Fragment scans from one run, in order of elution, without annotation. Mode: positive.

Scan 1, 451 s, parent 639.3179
[126.101=5; 162.908=6; 169.025=5; 178.129=5; 188.118=5; 189.016=5; 201.085=6; 204.084=5; 205.196=5; 213.027=5; 231.069=5; 233.112=5; 236.243=5; 271.087=5; 277.142=5; 288.912=5; 301.145=6; 302.146=5; 311.264=9; 312.254=9; 319.225=52; 320.228=19; 321.241=5; 323.674=6; 343.224=100; 343.275=7; 344.228=30; 345.226=9; 346.227=5; 353.185=7; 354.178=9; 367.197=6; 367.227=5; 440.262=5; 573.383=5; 637.388=9]

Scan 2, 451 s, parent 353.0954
[171.005=4; 189.017=46; 190.020=4; 271.095=100; 272.097=19]

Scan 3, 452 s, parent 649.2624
[189.016=3; 271.094=6; 319.225=100; 320.227=24; 353.172=17; 354.177=4]

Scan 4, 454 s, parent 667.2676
[147.119=6; 149.100=6; 160.086=5; 171.008=6; 189.018=28; 207.099=15; 213.012=6; 222.255=6; 226.946=6; 246.134=5; 263.163=15; 271.094=31; 275.196=6; 277.186=7; 289.104=5; 303.101=6; 311.097=6; 319.227=9; 320.228=8; 325.233=5; 328.218=5; 333.197=6; 336.277=6; 337.234=69; 351.184=7; 353.173=100; 354.175=28; 367.221=19; 369.143=8; 369.216=6; 369.277=6; 371.248=6; 375.313=9; 386.873=6; 400.243=6; 427.265=6]

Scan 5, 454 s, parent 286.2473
[91.054=34; 112.119=36; 117.995=35; 121.064=37; 133.105=42; 139.007=36; 141.067=38; 147.134=46; 149.133=33; 154.103=44; 170.121=44; 181.215=34; 199.154=39; 209.118=35; 211.152=33; 215.059=36; 220.938=39; 225.166=47; 238.183=32; 258.134=47; 284.295=32; 284.331=100]

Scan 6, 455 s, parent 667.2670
[173.136=10; 175.114=13; 181.129=9; 189.015=23; 207.098=21; 207.143=11; 249.140=9; 253.161=8; 255.147=12; 263.161=16; 271.095=68; 273.100=8; 291.233=10; 302.180=8; 311.227=9; 319.225=25; 327.127=10; 328.226=9; 335.122=9; 335.213=19; 336.227=18; 337.233=82; 338.239=21; 341.204=9; 341.262=8; 353.172=100; 354.174=30; 367.222=55; 368.231=9; 373.217=9; 431.227=9; 453.300=9; 497.778=10; 574.866=10; 618.434=8; 664.459=9]

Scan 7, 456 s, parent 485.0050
[119.052=68; 157.102=51; 159.083=55; 160.117=49; 174.031=61; 209.037=64; 224.063=64; 225.065=61; 227.044=53; 235.213=49; 278.890=53; 281.108=48; 285.122=58; 291.206=48; 297.086=51; 311.290=52; 317.184=51; 337.077=58; 341.159=48; 341.240=48; 345.159=60; 347.099=51; 359.221=53; 371.100=61; 383.222=52; 413.233=55; 416.402=49; 424.141=47; 425.338=47; 426.209=68; 442.297=47; 456.793=57; 463.456=66; 464.146=56; 468.258=53; 483.327=100]

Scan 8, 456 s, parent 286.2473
[123.116=43; 127.041=48; 131.087=44; 132.092=46; 145.121=55; 146.108=61; 168.802=54; 175.111=43; 180.102=50; 181.164=76; 192.093=62; 192.179=43; 207.031=48; 217.103=45; 218.019=67; 229.158=55; 233.136=61; 242.158=52; 245.931=60; 267.182=44; 267.254=48; 268.293=49; 284.293=45; 284.333=100]

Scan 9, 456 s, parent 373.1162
[105.070=6; 115.116=5; 123.118=6; 130.067=6; 137.094=7; 139.113=5; 147.119=9; 153.095=5; 162.972=6; 164.977=6; 166.104=5; 171.134=5; 175.146=5; 185.160=6; 191.179=7; 205.189=7; 217.115=5; 235.205=11; 267.000=5; 268.273=5; 268.978=5; 281.250=6; 285.216=7; 295.196=6; 297.249=6; 330.258=7; 335.140=7; 355.284=5; 356.831=6; 357.248=6; 370.269=5; 371.162=7; 371.217=5; 371.255=100; 371.349=6]

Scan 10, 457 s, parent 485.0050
[105.070=76; 106.077=66; 122.098=82; 132.071=82; 147.117=68; 160.001=76; 177.124=69; 191.140=66; 209.112=77; 211.094=63; 212.095=79; 221.085=100; 223.063=65; 225.061=76; 247.128=61; 256.200=68; 283.058=65; 309.047=61; 347.254=65; 352.185=65; 356.199=84; 357.199=61; 365.696=71; 398.211=81; 398.787=63; 407.196=79; 408.196=84; 416.220=76; 431.442=63; 439.268=65; 446.088=65; 447.350=65; 464.120=84; 482.275=61; 482.316=89; 483.257=100]

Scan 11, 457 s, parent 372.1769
[101.002=48; 145.102=62; 163.073=51; 165.074=49; 171.119=54; 171.961=57; 175.075=56; 205.086=60; 213.178=83; 215.032=52; 231.002=52; 233.170=54; 235.216=74; 245.008=52; 249.128=52; 257.108=51; 281.238=60; 289.934=54; 299.072=62; 307.203=63; 310.213=57; 328.233=48; 329.242=94; 330.247=64; 335.136=56; 344.128=51; 353.250=57; 369.230=100; 369.354=44; 370.245=56; 370.280=47]

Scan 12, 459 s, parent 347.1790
[119.084=71; 128.064=71; 135.098=86; 149.030=97; 155.071=83; 160.081=76; 166.078=71; 168.882=83; 181.108=69; 188.069=78; 189.126=62; 215.146=67; 219.097=78; 229.125=64; 232.117=62; 235.164=72; 243.087=62; 256.213=60; 259.171=72; 264.186=60; 272.238=74; 273.105=72; 287.230=67; 288.910=90; 299.203=79; 305.218=64; 311.230=64; 345.157=100; 345.232=57]

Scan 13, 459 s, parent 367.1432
[105.065=8; 120.090=8; 123.120=9; 131.088=10; 133.105=8; 149.096=7; 157.107=11; 159.121=8; 161.975=8; 171.119=11; 175.156=12; 209.971=8; 217.086=6; 219.134=7; 237.176=6; 239.166=7; 241.189=10; 249.128=7; 249.187=7; 281.165=6; 293.152=9; 293.213=9; 309.216=8; 324.086=7; 324.326=10; 325.207=9; 326.246=7; 327.192=7; 327.223=7; 329.077=8; 343.147=7; 344.719=8; 347.796=8; 365.145=7; 365.190=8; 365.267=100]

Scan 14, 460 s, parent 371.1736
[91.056=53; 107.086=77; 117.066=43; 137.104=38; 141.067=40; 145.100=70; 171.127=55; 173.104=45; 175.143=39; 181.102=41; 181.121=39; 182.073=38; 182.129=37; 189.165=40; 200.099=45; 203.176=49; 223.150=42; 225.131=41; 226.161=44; 230.174=39; 231.138=41; 239.083=39; 251.154=44; 261.154=39; 281.121=38; 287.247=39; 289.206=38; 308.224=54; 313.224=38; 318.248=42; 326.223=39; 328.247=40; 353.257=100; 355.295=38; 362.249=47; 369.242=51]

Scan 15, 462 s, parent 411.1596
[110.030=9; 134.075=7; 163.074=11; 164.079=8; 167.070=11; 191.103=8; 203.104=34; 214.131=12; 233.091=7; 244.143=14; 263.165=7; 270.167=7; 283.168=21; 287.161=9; 295.167=8; 303.232=9; 307.204=10; 313.178=9; 323.198=16; 324.208=37; 325.209=11; 337.213=8; 341.210=9; 342.209=10; 347.257=11; 353.206=12; 354.210=7; 364.200=10; 365.210=100; 366.213=27; 369.172=8; 371.156=8; 383.224=9; 391.211=10; 393.241=21; 394.245=9]

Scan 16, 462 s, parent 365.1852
[105.072=52; 139.824=62; 142.090=43; 154.977=47; 158.958=55; 161.095=45; 164.158=58; 189.129=53; 191.022=43; 193.987=62; 207.177=43; 213.131=48; 218.160=39; 226.952=52; 229.200=51; 237.008=57; 242.935=45; 265.140=100; 278.904=46; 327.217=43; 329.250=48; 345.125=48; 348.130=49; 349.285=40; 357.686=44; 362.696=60; 363.164=30; 363.211=45; 363.242=56; 363.293=54; 365.183=62]

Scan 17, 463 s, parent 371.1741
[128.061=19; 135.081=18; 143.088=42; 164.081=18; 165.095=21; 169.099=24; 181.118=21; 185.125=25; 201.163=29; 235.158=20; 247.168=22; 253.157=21; 259.164=25; 262.152=19; 265.192=17; 275.197=20; 277.178=18; 281.258=18; 299.200=30; 307.205=44; 308.163=18; 308.211=38; 313.218=28; 319.225=20; 325.214=40; 348.167=20; 353.248=37; 355.069=100; 356.064=30; 357.077=18; 365.277=17; 367.219=20; 367.229=29; 368.226=53; 369.180=24; 369.238=68]

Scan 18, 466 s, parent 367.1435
[100.012=5; 118.085=5; 130.999=5; 137.129=5; 138.836=5; 139.112=6; 141.060=5; 155.106=5; 156.141=5; 161.095=5; 171.118=5; 215.138=5; 215.176=5; 227.139=5; 247.131=5; 251.152=5; 285.229=9; 286.307=11; 288.932=5; 295.200=6; 297.917=5; 301.144=5; 301.228=5; 307.992=5; 309.204=6; 312.035=5; 319.220=5; 319.272=5; 325.137=5; 327.131=5; 327.220=5; 331.264=10; 339.684=5; 347.696=5; 365.196=5; 365.267=100]

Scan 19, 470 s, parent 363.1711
[121.026=3; 135.080=8; 223.130=3; 233.151=6; 234.160=100; 235.130=3; 235.163=10; 236.163=3; 245.148=3; 247.168=5; 248.173=3; 249.149=4; 251.163=3; 259.204=3; 263.162=7; 266.147=3; 274.152=4; 275.163=95; 276.166=17; 277.166=2; 277.216=3; 292.162=3; 322.272=3; 345.241=11; 346.247=12; 347.250=3; 361.238=3]

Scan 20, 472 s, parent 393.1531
[128.961=31; 147.120=32; 149.035=33; 189.126=31; 192.110=30; 193.165=31; 193.962=28; 199.112=39; 203.105=31; 213.035=35; 213.172=35; 221.109=35; 233.118=42; 234.158=33; 239.182=30; 249.140=30; 259.203=29; 269.105=28; 294.263=30; 306.248=30; 308.153=35; 311.223=28; 319.225=40; 333.187=34; 337.223=30; 344.191=34; 350.279=59; 351.181=34; 356.222=31; 382.786=47; 383.971=37; 390.268=100; 391.270=32; 391.316=28]

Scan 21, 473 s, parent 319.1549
[149.026=64; 189.130=57; 199.131=48; 209.079=43; 254.213=39; 277.214=52; 317.122=67; 317.211=100; 317.249=82]

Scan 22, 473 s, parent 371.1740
[108.991=4; 121.114=5; 128.064=3; 129.074=3; 133.100=4; 135.121=5; 143.088=4; 145.111=3; 151.068=4; 159.083=4; 160.124=4; 167.103=3; 169.097=4; 170.103=4; 178.076=3; 181.100=9; 183.121=5; 189.128=6; 190.128=6; 195.133=3; 201.161=3; 215.111=5; 216.110=4; 241.155=3; 258.108=4; 269.193=3; 278.210=6; 289.198=6; 307.209=3; 312.042=4; 313.226=4; 329.203=3; 353.250=5; 368.226=3; 369.115=4; 369.241=100]

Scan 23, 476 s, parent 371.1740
[117.071=10; 121.101=6; 130.085=5; 137.057=5; 145.102=5; 148.111=5; 183.113=5; 185.128=5; 187.154=5; 189.126=5; 189.165=5; 195.121=6; 198.150=7; 199.148=5; 207.143=5; 211.152=5; 223.108=10; 225.148=6; 229.167=6; 233.112=5; 243.134=5; 253.216=5; 266.198=5; 268.084=6; 279.215=7; 285.223=5; 289.189=5; 313.180=7; 325.218=5; 325.861=5; 327.225=5; 335.698=5; 347.993=5; 349.044=5; 362.703=5; 369.241=100]

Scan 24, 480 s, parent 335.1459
[121.068=8; 129.072=8; 131.090=8; 132.099=8; 135.079=7; 148.118=8; 149.052=7; 196.066=8; 202.144=8; 213.163=7; 221.121=7; 258.249=7; 259.135=6; 267.215=9; 283.344=6; 287.236=6; 291.963=7; 294.038=6; 315.185=6; 319.221=8; 325.107=7; 331.688=9; 332.265=6; 332.330=7; 333.157=8; 333.196=5; 333.241=100; 333.287=8]

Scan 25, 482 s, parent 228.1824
[95.086=64; 105.067=70; 121.108=88; 155.157=72; 160.994=89; 163.940=53; 170.081=66; 171.087=75; 177.097=69; 180.947=70; 186.963=100; 191.074=70; 208.212=59; 210.218=56; 211.226=63]

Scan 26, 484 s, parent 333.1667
[117.072=13; 119.086=14; 145.101=12; 149.022=9; 150.066=8; 161.092=12; 166.095=9; 169.104=18; 175.152=9; 179.105=8; 187.151=10; 198.093=8; 201.125=10; 203.177=8; 204.918=10; 219.069=9; 221.123=8; 227.195=9; 235.179=8; 235.203=8; 239.240=8; 241.192=8; 243.136=9; 243.215=14; 248.183=8; 257.186=11; 267.210=32; 285.224=34; 286.222=19; 302.197=9; 315.244=10; 331.101=9; 331.133=8; 331.205=12; 331.216=9; 331.263=100]

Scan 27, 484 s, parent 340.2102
[93.072=66; 95.085=38; 107.084=36; 123.126=39; 129.094=61; 133.102=52; 133.162=37; 135.081=36; 135.114=45; 137.133=35; 151.111=49; 157.057=46; 163.076=36; 163.144=35; 167.087=49; 183.163=46; 193.212=46; 207.122=45; 210.186=60; 231.232=56; 233.233=47; 234.194=42; 236.215=50; 240.096=41; 240.232=46; 242.216=41; 292.225=43; 294.952=47; 295.257=48; 295.718=49; 298.184=43; 298.272=100; 305.252=40; 313.322=38; 323.215=37; 338.280=41]

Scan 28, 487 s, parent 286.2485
[99.081=32; 103.078=47; 110.975=40; 121.106=46; 144.093=31; 150.974=44; 151.111=33; 155.082=35; 161.001=38; 163.111=30; 168.114=35; 169.101=37; 170.104=35; 173.094=47; 177.162=31; 183.117=30; 187.151=38; 198.238=36; 200.171=35; 201.132=36; 207.173=29; 208.105=35; 214.055=35; 225.174=30; 243.174=32; 247.887=48; 251.238=35; 257.232=39; 261.233=32; 263.115=48; 267.209=36; 270.234=34; 271.125=38; 284.213=42; 284.258=35; 284.297=100]

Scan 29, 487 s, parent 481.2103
[121.067=6; 122.093=6; 170.060=5; 176.083=7; 195.102=6; 209.062=6; 219.044=6; 235.023=8; 235.105=7; 235.129=7; 249.138=10; 263.161=100; 265.168=5; 277.179=9; 277.780=6; 277.992=6; 289.699=6; 303.093=6; 308.147=6; 319.224=8; 320.231=14; 321.242=5; 321.271=7; 330.032=8; 339.286=5; 359.204=5; 369.230=6; 385.206=6; 401.233=5; 435.310=7; 436.304=8; 441.296=5; 449.302=6; 461.254=7; 479.254=6; 479.331=6]

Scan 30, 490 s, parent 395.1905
[110.032=7; 111.042=3; 117.157=3; 137.063=5; 148.087=6; 149.096=12; 150.097=3; 151.072=6; 168.117=4; 179.013=4; 193.120=7; 194.129=25; 195.135=7; 209.112=6; 209.154=3; 222.155=5; 223.234=3; 233.185=5; 235.132=100; 236.137=13; 236.174=6; 237.140=7; 253.145=4; 257.187=3; 277.216=4; 284.214=3; 292.249=3; 305.248=4; 305.999=4; 311.309=4; 319.225=19; 321.240=7; 323.253=4; 326.226=3; 333.243=4; 393.242=18]

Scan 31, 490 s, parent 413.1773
[121.028=28; 177.086=27; 181.066=27; 195.100=41; 195.138=28; 205.128=38; 206.127=35; 207.100=85; 208.959=28; 213.128=35; 215.104=29; 217.102=27; 235.132=43; 245.153=45; 246.127=27; 247.134=83; 248.133=54; 251.109=40; 256.164=28; 277.114=30; 286.189=45; 287.158=49; 301.138=39; 303.191=43; 310.229=35; 315.190=37; 323.232=29; 327.194=79; 344.218=33; 345.246=43; 349.286=62; 395.255=100; 396.267=45; 405.770=27; 411.317=33; 411.376=30]

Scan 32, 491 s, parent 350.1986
[133.090=85; 147.084=54; 150.100=75; 152.081=73; 153.123=79; 157.086=77; 159.116=81; 163.077=87; 167.066=77; 173.136=94; 196.109=90; 218.126=100; 221.115=88; 228.142=77; 257.151=79; 282.215=79; 283.207=90; 302.223=67; 309.272=88; 329.253=92; 330.252=81; 331.733=73; 333.173=94; 333.239=73; 334.260=69; 347.252=81; 348.262=67]

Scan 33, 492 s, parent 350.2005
[97.031=29; 121.107=28; 124.015=30; 135.122=37; 137.096=35; 143.088=29; 147.116=54; 149.133=34; 161.131=37; 162.134=29; 163.110=58; 169.124=31; 173.096=29; 185.139=40; 190.089=29; 191.147=31; 207.098=33; 223.132=38; 229.144=29; 241.187=29; 251.196=37; 252.184=40; 261.087=33; 281.906=31; 302.223=56; 304.232=42; 310.227=35; 311.235=53; 315.263=29; 328.168=31; 329.247=53; 329.695=31; 331.123=42; 338.734=29; 347.245=76; 348.255=100]

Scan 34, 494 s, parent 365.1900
[121.072=15; 128.062=17; 149.094=12; 155.153=14; 158.969=15; 161.139=16; 163.112=14; 179.104=14; 185.131=13; 193.085=28; 193.127=21; 201.162=12; 204.190=13; 208.144=12; 209.150=28; 218.937=12; 226.952=37; 235.168=13; 236.177=14; 239.153=12; 248.173=14; 251.169=22; 276.169=18; 277.176=100; 278.176=14; 290.232=14; 291.189=14; 301.175=13; 321.239=18; 324.197=14; 347.258=31; 348.264=30; 349.266=13; 363.163=13; 363.251=19; 363.288=17]

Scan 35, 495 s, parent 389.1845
[105.026=7; 110.033=14; 135.077=9; 159.117=8; 165.094=7; 183.085=7; 187.162=6; 190.163=7; 215.015=7; 218.130=7; 220.142=12; 223.128=6; 249.146=16; 249.172=8; 251.046=18; 259.167=11; 260.176=100; 261.175=21; 262.192=9; 263.163=17; 271.168=6; 273.182=6; 277.177=14; 289.174=11; 290.181=10; 301.178=82; 302.182=15; 303.183=10; 303.232=15; 331.218=7; 341.292=6; 364.376=6; 369.319=7; 370.150=6; 371.256=22; 372.259=19]

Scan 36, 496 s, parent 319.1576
[107.087=71; 128.064=81; 133.101=67; 143.089=70; 159.077=77; 237.128=51; 251.922=65; 259.097=59; 271.192=51; 281.242=61; 301.227=51; 303.226=59; 317.080=59; 317.121=100; 317.168=49; 317.213=62]

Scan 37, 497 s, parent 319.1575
[100.991=34; 131.088=30; 135.025=30; 137.132=31; 142.046=27; 145.102=32; 151.176=39; 161.128=31; 170.114=33; 181.124=33; 195.101=36; 195.131=28; 197.143=29; 207.141=37; 227.205=34; 243.178=26; 249.142=29; 256.060=26; 275.198=28; 277.222=39; 277.692=36; 284.159=28; 285.270=28; 296.068=39; 313.280=26; 317.122=100; 317.212=53; 317.287=28]

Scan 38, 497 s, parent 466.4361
[135.085=100; 147.125=79; 165.976=56; 170.106=66; 173.080=60; 182.977=66; 191.141=68; 201.091=65; 209.991=79; 232.081=61; 235.129=97; 237.183=66; 243.289=69; 275.128=69; 299.165=63; 307.695=82; 319.179=74; 319.221=68; 322.118=65; 332.225=58; 351.222=69; 354.249=69; 365.258=65; 369.071=92; 386.200=60; 389.291=69; 401.276=76; 402.255=95; 406.216=71; 423.227=82; 423.255=68; 447.278=81; 463.279=61; 463.769=81; 464.214=76; 464.287=79]

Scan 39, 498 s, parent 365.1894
[131.090=7; 135.112=8; 141.091=8; 145.095=7; 149.094=27; 151.098=7; 158.994=8; 173.137=9; 175.109=12; 179.104=10; 181.121=8; 187.134=12; 194.129=15; 209.122=9; 222.158=22; 226.954=21; 231.027=8; 231.172=7; 245.157=10; 249.146=100; 250.152=17; 251.170=9; 252.171=7; 263.160=9; 291.195=11; 295.175=8; 296.918=8; 297.141=9; 303.231=12; 304.242=7; 305.208=13; 335.253=8; 345.217=9; 347.254=9; 363.164=16; 363.258=17]

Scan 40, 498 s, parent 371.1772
[117.070=7; 120.101=8; 122.094=8; 132.088=8; 137.095=10; 139.115=7; 145.136=8; 159.119=7; 162.016=7; 163.108=8; 165.095=9; 166.017=6; 193.074=10; 201.040=8; 211.150=10; 219.084=6; 224.173=8; 229.200=7; 241.199=9; 246.116=6; 269.271=8; 275.102=8; 276.209=7; 281.201=9; 301.154=8; 304.895=7; 305.249=12; 319.125=8; 323.223=7; 327.229=16; 340.171=8; 354.331=7; 355.316=8; 369.240=100; 369.294=13; 369.418=7]

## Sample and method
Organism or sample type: Cyanobacteria
Instrument: maXis
Preparation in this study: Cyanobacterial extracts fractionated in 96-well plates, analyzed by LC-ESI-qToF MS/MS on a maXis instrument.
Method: LC-ESI-qToF MS/MS, maXis
Data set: Cyanobacteria
Accession: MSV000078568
